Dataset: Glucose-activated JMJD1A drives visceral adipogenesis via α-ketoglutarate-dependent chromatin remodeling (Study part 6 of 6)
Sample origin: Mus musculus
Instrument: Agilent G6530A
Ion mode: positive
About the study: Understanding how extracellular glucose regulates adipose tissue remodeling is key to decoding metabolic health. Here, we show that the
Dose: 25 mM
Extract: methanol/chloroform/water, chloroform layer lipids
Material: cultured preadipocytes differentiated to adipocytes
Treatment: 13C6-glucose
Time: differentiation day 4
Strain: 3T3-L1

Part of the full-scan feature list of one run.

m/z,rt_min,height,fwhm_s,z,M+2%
115.080,18.20,3.0e2,6,-,-
907.851,18.21,1.0e3,9,1,18
253.210,18.21,3.2e2,13,-,-
127.080,18.21,3.1e2,35,-,-
205.141,18.22,3.5e2,3,-,-
311.314,18.22,3.5e2,7,-,-
110.059,18.22,3.1e2,7,-,-
124.093,18.24,3.4e2,9,-,-
147.064,18.24,3.1e2,5,-,-
367.374,18.24,3.0e2,11,-,-
127.084,18.25,3.7e2,7,-,-
739.048,18.25,3.0e2,74,-,-
435.317,18.26,3.7e2,5,-,-
111.048,18.26,3.2e2,22,-,-
122.096,18.27,5.2e2,52,-,-
284.294,18.27,4.9e2,38,-,-
241.213,18.27,3.4e2,6,-,-
409.379,18.27,3.1e2,5,-,-
252.190,18.28,6.4e2,9,-,-
111.092,18.28,6.2e2,9,-,-
419.311,18.28,3.3e2,4,-,-
261.149,18.29,7.5e2,64,-,-
282.276,18.29,5.1e2,40,-,-
241.174,18.29,3.6e2,11,-,-
239.150,18.29,3.4e2,17,-,-
850.795,18.29,3.1e2,16,-,-
207.163,18.30,4.4e2,15,-,-
435.324,18.30,3.8e2,3,-,-
203.123,18.30,3.7e2,24,-,-
155.071,18.31,3.8e2,10,-,-
347.243,18.31,3.8e2,9,-,-
129.055,18.31,3.6e2,24,-,-
932.859,18.34,8.4e2,13,1,28
188.130,18.34,6.8e2,10,-,-
150.030,18.34,4.6e2,4,-,-
139.077,18.34,3.1e2,6,-,-
175.157,18.34,2.9e2,15,-,-
207.160,18.35,4.5e2,13,-,-
172.149,18.36,7.0e2,9,-,-
183.090,18.36,5.1e2,6,-,-
